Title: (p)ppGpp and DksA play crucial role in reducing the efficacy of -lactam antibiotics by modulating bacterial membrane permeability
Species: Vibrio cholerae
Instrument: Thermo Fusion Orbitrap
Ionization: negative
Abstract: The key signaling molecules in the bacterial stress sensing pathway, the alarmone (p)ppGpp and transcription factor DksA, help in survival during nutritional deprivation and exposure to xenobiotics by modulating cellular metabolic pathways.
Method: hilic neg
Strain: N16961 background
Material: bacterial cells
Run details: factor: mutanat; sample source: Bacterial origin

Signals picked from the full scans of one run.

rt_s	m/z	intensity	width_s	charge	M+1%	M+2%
136	662.6610	1.1e4	11	-	-	-
136	851.7558	1.0e4	16	-	-	-
136	519.3211	9.6e3	12	-	-	-
136	750.3329	7.5e3	11	-	-	-
138	835.0112	3.6e4	34	-	-	-
138	982.0113	3.5e4	30	1	27	41
138	942.5156	3.1e4	23	-	-	-
138	872.0106	2.6e4	23	-	-	-
138	553.3256	2.4e4	28	-	-	-
138	517.3241	2.4e4	28	-	-	-
138	838.2565	2.3e4	21	1	57	43
138	445.3219	2.2e4	28	-	-	-
138	463.6551	2.1e4	36	-	-	-
138	127.0154	1.8e4	20	-	-	-
138	931.2620	1.7e4	18	2	118	-
138	981.0125	1.6e4	12	3	255	-
138	781.0091	1.6e4	27	-	-	-
138	292.0708	1.4e4	16	-	-	-
138	606.3285	1.3e4	32	-	-	-
138	889.0121	1.1e4	28	-	-	-
138	929.0085	1.1e4	36	-	-	-
138	984.6754	9.4e3	11	-	-	-
140	127.9432	5.1e4	27	-	-	-
140	946.5096	4.7e4	25	2	61	-
140	692.6704	3.9e4	28	-	-	-
140	978.6832	3.7e4	32	-	-	-
140	331.4800	3.5e4	25	-	-	-
140	785.6691	3.2e4	25	-	-	-
140	802.0056	2.8e4	23	-	-	-
140	382.4863	2.6e4	27	-	-	-
140	246.9824	2.5e4	27	-	-	-
140	767.3358	2.5e4	30	-	-	-
140	768.0012	2.4e4	28	-	-	-
140	841.0030	2.4e4	25	3	114	-
140	729.3369	2.3e4	30	-	-	-
140	675.6684	2.3e4	32	-	-	-
140	462.3238	2.1e4	27	-	-	-
140	586.6639	1.9e4	27	-	-	-
140	151.0611	1.9e4	16	-	-	-
140	892.5077	1.7e4	28	2	107	-
140	220.9379	1.7e4	30	-	-	-
140	943.7632	1.6e4	32	-	-	-
140	604.3320	1.4e4	16	-	-	-
140	846.3145	1.4e4	43	-	-	-
140	747.6710	1.4e4	30	-	-	-
140	946.7580	1.4e4	12	2	72	-
140	841.5020	1.2e4	25	-	-	-
140	544.4916	1.1e4	21	-	-	-
140	929.6742	1.0e4	12	-	-	-
140	405.9923	1.0e4	20	-	-	-
140	385.4817	9.1e3	20	-	-	-
140	380.4890	8.8e3	18	-	-	-
141	784.3375	3.7e4	28	-	-	-
141	659.3322	3.6e4	25	-	-	-
141	659.9976	3.6e4	27	-	-	-
141	677.6654	3.5e4	36	-	-	-
141	658.0005	3.3e4	21	-	-	-
141	731.9999	2.8e4	32	-	-	-
141	408.9878	2.6e4	27	3	52	-
141	437.4866	2.6e4	27	-	-	-
141	641.6642	2.4e4	28	-	-	-
141	479.9917	2.3e4	34	-	-	-
141	640.3330	2.3e4	20	-	-	-
141	91.9665	2.2e4	30	-	-	-
141	838.3398	2.0e4	30	-	-	-
141	871.3451	2.0e4	32	-	-	-
141	927.0113	1.9e4	21	-	-	-
141	926.3461	1.9e4	34	-	-	-
141	891.5095	1.9e4	30	-	-	-
141	781.6746	1.8e4	30	-	-	-
141	550.6627	1.7e4	34	-	-	-
141	820.3387	1.7e4	28	-	-	-
141	426.3227	1.7e4	23	-	-	-
141	146.9669	1.6e4	25	-	-	-
141	623.3307	1.5e4	30	-	-	-
141	698.6617	1.4e4	34	-	-	-
141	870.6793	1.4e4	30	-	-	-
141	518.6552	1.3e4	28	3	77	-
141	786.0022	1.3e4	14	3	174	-
141	443.9904	1.3e4	32	-	-	-
141	949.2462	1.0e4	11	-	-	-
141	596.4963	1.0e4	30	-	-	-
141	986.3253	9.5e3	23	-	-	-
141	598.4933	9.1e3	20	-	-	-
141	326.4874	8.7e3	14	-	-	-
143	945.5109	4.7e4	25	2	115	-
143	835.5103	3.9e4	28	-	-	-
143	676.9996	3.4e4	34	-	-	-
143	678.3312	3.0e4	27	-	-	-
143	551.3283	2.9e4	23	-	-	-
143	872.6766	2.9e4	34	-	-	-
143	640.9984	2.7e4	28	-	-	-
143	516.6584	2.7e4	25	3	77	-
143	697.9958	2.6e4	28	-	-	-
143	435.4896	2.2e4	34	-	-	-
143	837.7569	2.1e4	23	-	-	-
143	930.7625	2.0e4	23	-	-	-
143	642.3299	2.0e4	34	-	-	-
143	876.0050	2.0e4	32	-	-	-
143	464.3209	1.9e4	25	-	-	-
143	803.3368	1.9e4	27	-	-	-
143	675.0025	1.8e4	30	-	-	-
143	927.6768	1.7e4	28	-	-	-
143	890.5106	1.7e4	37	-	-	-
143	821.0045	1.6e4	20	-	-	-
143	878.2586	1.6e4	30	-	-	-
143	764.0068	1.6e4	32	-	-	-
143	661.9950	1.6e4	30	-	-	-
143	291.2098	1.5e4	23	-	-	-
143	836.2598	1.5e4	25	2	121	-
143	589.3266	1.5e4	28	-	-	-
143	588.6608	1.4e4	25	-	-	-
143	842.7391	1.4e4	41	-	-	-
143	733.3311	1.3e4	28	-	-	-
143	514.6611	1.1e4	28	-	-	-
143	728.0060	1.1e4	28	-	-	-
143	748.3367	1.1e4	32	-	-	-
145	499.6565	5.3e4	27	-	-	-
145	106.9226	5.2e4	27	-	-	-
145	356.9831	5.2e4	25	-	-	-
145	835.3440	5.0e4	30	1	33	-
145	979.3486	4.9e4	28	-	-	-
145	980.0148	4.7e4	32	-	-	-
145	96.9874	4.7e4	27	-	-	-
145	354.9861	4.7e4	27	-	-	-
145	515.9929	4.3e4	32	1	48	-
145	248.9795	4.3e4	27	-	-	-
145	943.0145	4.0e4	30	2	114	-
145	676.3341	3.9e4	27	-	-	-
145	355.9845	3.7e4	25	-	-	-
145	834.6784	3.5e4	25	-	-	-
145	783.6720	3.5e4	32	-	-	-
145	766.0041	3.2e4	34	-	-	-
145	840.6692	3.1e4	36	-	-	-
145	496.9938	3.1e4	21	-	-	-
145	978.0174	3.0e4	32	-	-	-
145	942.0163	2.9e4	30	-	-	-
145	765.3383	2.8e4	30	-	-	-
145	410.9848	2.8e4	27	-	-	-
145	692.0049	2.5e4	27	-	-	-
145	383.4847	2.5e4	27	-	-	-
145	218.9409	2.3e4	36	-	-	-
145	678.9967	2.2e4	34	-	-	-
145	642.9954	2.2e4	25	-	-	-
145	977.3516	2.1e4	28	-	-	-
145	482.6545	2.1e4	32	-	-	-
145	488.4929	2.0e4	27	-	-	-
145	983.3429	2.0e4	32	-	-	-
145	428.3199	1.9e4	27	-	-	-
145	426.9886	1.9e4	30	-	-	-
145	587.9952	1.9e4	25	-	-	-
145	787.0005	1.8e4	18	-	-	-
145	925.6799	1.8e4	34	-	-	-
145	479.3261	1.8e4	30	-	-	-
145	944.2624	1.7e4	28	2	89	-
145	606.9946	1.7e4	27	-	-	-
145	639.6670	1.7e4	27	-	-	-
145	623.9970	1.7e4	34	-	-	-
145	438.4850	1.7e4	32	-	-	-
145	944.6787	1.6e4	28	-	-	-
145	768.6668	1.6e4	32	-	-	-
145	110.9167	1.6e4	27	-	-	-
145	275.4812	1.6e4	34	-	-	-
145	587.3296	1.5e4	30	-	-	-
145	819.0077	1.5e4	34	-	-	-
145	925.0142	1.4e4	32	-	-	-
145	839.7546	1.3e4	28	-	-	-
145	731.0015	1.3e4	28	-	-	-
145	679.6624	1.3e4	36	-	-	-
145	549.9968	1.2e4	30	-	-	-
145	410.6518	1.2e4	23	-	-	-
145	487.4944	1.1e4	32	-	-	-
145	352.9890	1.1e4	25	-	-	-
145	817.6765	9.8e3	28	-	-	-
145	782.0079	9.4e3	16	-	-	-
147	108.9196	5.0e4	27	-	-	-
147	497.6595	4.4e4	34	-	-	-
147	785.0033	3.7e4	28	-	-	-
147	982.6772	3.4e4	25	-	-	-
147	658.6664	3.3e4	36	-	-	-
147	782.3405	2.5e4	32	-	-	-
147	801.3400	2.4e4	30	-	-	-
147	357.9816	2.3e4	25	-	-	-
147	199.9703	2.3e4	27	-	-	-
147	802.6709	2.2e4	28	-	-	-
147	445.9875	2.1e4	27	-	-	-
147	945.7605	2.1e4	23	-	-	-
147	928.3427	1.8e4	25	-	-	-
147	381.4876	1.8e4	23	-	-	-
147	804.0023	1.6e4	32	-	-	-
147	876.7606	1.4e4	7	2	97	-
147	941.5164	1.2e4	34	-	-	-
147	172.0978	8.1e3	25	-	-	-
149	158.0822	3.8e4	21	-	-	-
149	187.0976	2.8e4	30	-	-	-
149	159.0662	2.5e4	20	-	-	-
149	719.4874	2.3e4	5	-	-	-
149	319.2412	1.4e4	20	-	-	-
149	289.1942	1.2e4	23	-	-	-
149	166.8345	8.9e3	12	-	-	-
150	142.0508	4.7e4	28	-	-	-
150	98.0246	4.6e4	28	-	-	-
150	129.0192	4.6e4	14	-	-	-
150	73.0293	4.5e4	21	-	-	-
150	71.0137	3.4e4	39	-	-	-
150	112.0402	3.0e4	7	-	-	-
150	83.0249	2.5e4	80	-	-	-
150	144.0665	2.5e4	27	-	-	-
150	173.0819	2.5e4	23	-	-	-
150	231.0446	2.4e4	5	-	-	-
150	112.9991	2.3e4	18	-	-	-
150	130.0508	2.0e4	28	-	-	-
150	145.0869	1.5e4	51	-	-	-
150	144.0301	1.4e4	5	-	-	-
150	131.0712	1.3e4	64	-	-	-
150	72.9929	1.3e4	16	-	-	-
150	143.0348	1.2e4	21	-	-	-
150	185.0567	1.2e4	11	-	-	-
150	215.1290	1.1e4	7	-	-	-
150	138.0559	9.5e3	7	-	-	-
150	157.0505	9.2e3	18	-	-	-
152	115.0399	4.9e4	44	-	-	-
152	143.0712	4.4e4	71	-	-	-
152	157.0869	4.4e4	78	-	-	-
152	164.8394	4.1e4	5	-	-	-
152	269.2124	3.0e4	66	-	-	-
152	227.0328	1.9e4	9	-	-	-
152	192.0527	1.3e4	16	-	-	-
152	280.2842	1.3e4	11	-	-	-
152	140.0352	1.1e4	16	-	-	-
152	185.0819	1.1e4	53	-	-	-
152	159.1026	1.1e4	32	-	-	-
152	117.0555	8.8e3	73	-	-	-
152	170.0238	8.6e3	7	-	-	-
152	262.0396	8.1e3	11	-	-	-
152	155.0712	7.0e3	50	-	-	-
152	324.0231	6.7e3	9	-	-	-
152	199.0975	6.0e3	9	-	-	-
154	164.8361	4.5e4	35	-	-	-
154	110.9756	3.4e4	7	-	-	-
154	110.0246	3.3e4	19	-	-	-
154	282.0331	2.8e4	11	-	-	-
154	166.8605	2.2e4	11	-	-	-
154	186.8284	2.1e4	28	-	-	-
154	136.8928	1.8e4	27	-	-	-
154	244.9404	1.7e4	12	-	-	-
154	282.0466	1.3e4	16	-	-	-
154	246.9377	1.1e4	9	-	-	-
154	171.0774	1.0e4	25	-	-	-
154	82.9539	8.1e3	9	-	-	-
154	160.8436	7.8e3	27	-	-	-
154	171.0295	7.7e3	16	-	-	-
154	158.0458	7.0e3	27	-	-	-
154	280.2798	6.3e3	9	-	-	-
154	267.1966	4.8e3	12	-	-	-
156	266.9226	4.1e4	11	-	-	-
156	322.9886	2.8e4	7	-	-	-
156	268.9199	2.8e4	12	-	-	-
156	78.0347	2.8e4	7	-	-	-
156	161.0454	2.7e4	19	-	-	-
156	286.8911	2.4e4	14	-	-	-
156	324.9865	2.2e4	16	-	-	-
156	306.8932	2.0e4	11	-	-	-
156	123.0213	1.8e4	11	-	-	-
156	168.8575	1.7e4	23	-	-	-
156	277.8024	1.3e4	11	-	-	-
156	281.0877	1.2e4	14	-	-	-
156	286.9253	1.2e4	11	-	-	-
156	434.0044	1.1e4	18	-	-	-
156	279.0989	9.7e3	14	-	-	-
156	324.8651	9.3e3	11	-	-	-
156	530.8416	8.8e3	9	-	-	-
156	111.0084	7.9e3	12	-	-	-
156	415.0997	6.2e3	12	-	-	-
156	668.8772	4.9e3	7	-	-	-
156	85.0041	4.9e3	19	-	-	-
157	132.9001	4.6e4	21	-	-	-
157	377.1203	2.5e4	14	-	-	-
157	354.9688	2.2e4	12	-	-	-
157	282.8660	2.0e4	7	-	-	-
157	221.0667	1.5e4	18	-	-	-
157	135.9709	1.4e4	149	-	-	-
157	257.1142	1.2e4	9	-	-	-
157	666.8800	9.5e3	7	-	-	-
157	138.8899	8.1e3	19	-	-	-
157	487.1319	7.4e3	9	-	-	-
157	183.1026	7.2e3	27	-	-	-
157	523.1089	6.4e3	11	-	-	-
159	136.0281	5.2e4	18	-	-	-
159	200.0564	4.1e4	18	1	12	-
159	379.1009	3.5e4	12	1	16	-
159	300.1929	3.5e4	7	-	-	-
159	352.9716	2.8e4	14	-	-	-
159	244.0596	2.6e4	16	-	-	-
159	192.9899	1.4e4	16	-	-	-
159	181.0273	1.2e4	7	-	-	-
159	83.0500	9.3e3	11	-	-	-
159	153.0305	8.5e3	23	-	-	-
159	96.0089	8.3e3	190	-	-	-
159	394.8030	7.8e3	9	-	-	-
159	325.0655	6.3e3	9	-	-	-
159	396.8002	6.3e3	9	-	-	-
159	192.9586	6.1e3	18	-	-	-
159	243.0156	5.6e3	7	-	-	-
159	156.0301	5.3e3	14	-	-	-
159	583.8668	5.3e3	11	-	-	-
161	316.9950	4.5e4	14	-	-	-
161	341.0394	4.2e4	14	-	-	-
161	152.0352	3.2e4	186	-	-	-
161	254.9352	2.9e4	7	-	-	-
161	218.9833	2.4e4	9	-	-	-
161	233.0085	2.3e4	14	-	-	-
161	210.9608	2.0e4	16	-	-	-
161	389.1205	1.8e4	7	-	-	-
161	318.9921	1.6e4	14	-	-	-
161	225.1861	1.2e4	66	-	-	-
161	99.0450	1.2e4	16	-	-	-
161	112.0159	1.1e4	12	-	-	-
161	243.0280	1.1e4	12	-	-	-
161	286.0684	1.1e4	12	-	-	-
161	417.0570	8.6e3	7	-	-	-
161	193.8155	4.7e3	12	-	-	-
163	327.0237	3.3e4	18	-	-	-
163	156.0068	2.8e4	7	-	-	-
163	212.9685	2.4e4	7	-	-	-
163	230.9396	2.1e4	7	-	-	-
163	392.9248	1.7e4	12	-	-	-
163	309.0257	1.1e4	11	-	-	-
163	398.0278	8.4e3	16	-	-	-
163	502.8340	7.5e3	11	-	-	-
163	135.0165	5.7e3	12	-	-	-
163	136.8629	4.7e3	23	-	-	-
165	281.0432	4.5e4	9	-	-	-
165	390.9276	2.4e4	14	-	-	-
165	218.9926	1.8e4	12	-	-	-
165	213.8892	1.8e4	7	-	-	-
165	215.8863	1.3e4	7	-	-	-
165	187.0014	1.3e4	7	-	-	-
165	436.0017	8.5e3	18	-	-	-
165	428.9016	7.7e3	12	-	-	-
165	257.2399	7.6e3	48	-	-	-
165	374.9537	6.6e3	12	-	-	-
165	650.6993	6.2e3	11	-	-	-
165	292.9255	6.1e3	7	-	-	-
165	507.9369	5.2e3	12	-	-	-
166	162.9569	3.4e4	11	-	-	-
166	360.9982	2.9e4	19	-	-	-
166	103.0399	2.5e4	9	-	-	-
166	243.9681	1.5e4	9	-	-	-
166	146.9829	1.0e4	7	-	-	-
166	172.9857	8.2e3	7	-	-	-
166	155.0461	6.1e3	16	-	-	-
166	242.2208	5.7e3	80	-	-	-
166	285.2710	5.7e3	25	-	-	-
168	118.9181	3.2e4	55	-	-	-
168	249.0552	2.8e4	7	-	-	-
168	266.0896	2.8e4	18	-	-	-
168	227.1039	2.5e4	7	-	-	-
168	176.0022	1.3e4	7	-	-	-
168	261.8925	9.7e3	16	-	-	-
170	171.1026	3.9e4	293	-	-	-
170	259.8163	3.2e4	14	-	-	-
170	312.0951	3.2e4	16	-	-	-
170	171.9468	3.0e4	14	-	-	-
170	225.0981	2.1e4	16	-	-	-
170	164.0577	1.1e4	16	-	-	-
170	219.8454	1.1e4	18	-	-	-
170	412.6214	1.1e4	16	-	-	-
170	329.0854	9.8e3	7	-	-	-
170	211.0824	5.7e3	11	-	-	-
172	336.6915	4.3e4	18	-	-	-
172	185.0568	3.0e4	9	-	-	-
172	230.1035	2.7e4	9	-	-	-
172	478.5650	1.6e4	16	-	-	-
172	185.1183	1.6e4	82	-	-	-
172	227.0329	1.5e4	16	-	-	-
172	366.1803	1.4e4	9	-	-	-
172	201.0536	1.4e4	16	-	-	-
172	634.4193	1.2e4	16	-	-	-
172	182.9300	1.1e4	7	-	-	-
172	371.2302	1.0e4	25	-	-	-
172	245.0781	1.0e4	16	-	-	-
172	157.9081	9.9e3	7	-	-	-
172	992.1034	9.7e3	7	-	-	-
172	123.9019	6.8e3	34	-	-	-
172	376.6788	5.9e3	9	-	-	-
173	473.2183	5.3e4	7	1	30	-
173	408.6269	5.2e4	16	-	-	-
173	482.5595	5.2e4	14	-	-	-
173	316.7230	5.0e4	48	-	-	-
173	281.0546	4.9e4	11	-	-	-
173	406.6296	4.7e4	35	-	-	-
173	164.8394	4.6e4	11	-	-	-
173	480.5622	4.6e4	14	-	-	-
173	417.3224	4.1e4	55	1	22	-
173	318.7201	3.9e4	27	-	-	-
173	556.4920	3.6e4	12	-	-	-
173	220.9711	3.6e4	11	-	-	-
173	484.5567	3.6e4	14	-	-	-
173	411.1080	3.5e4	25	-	-	-
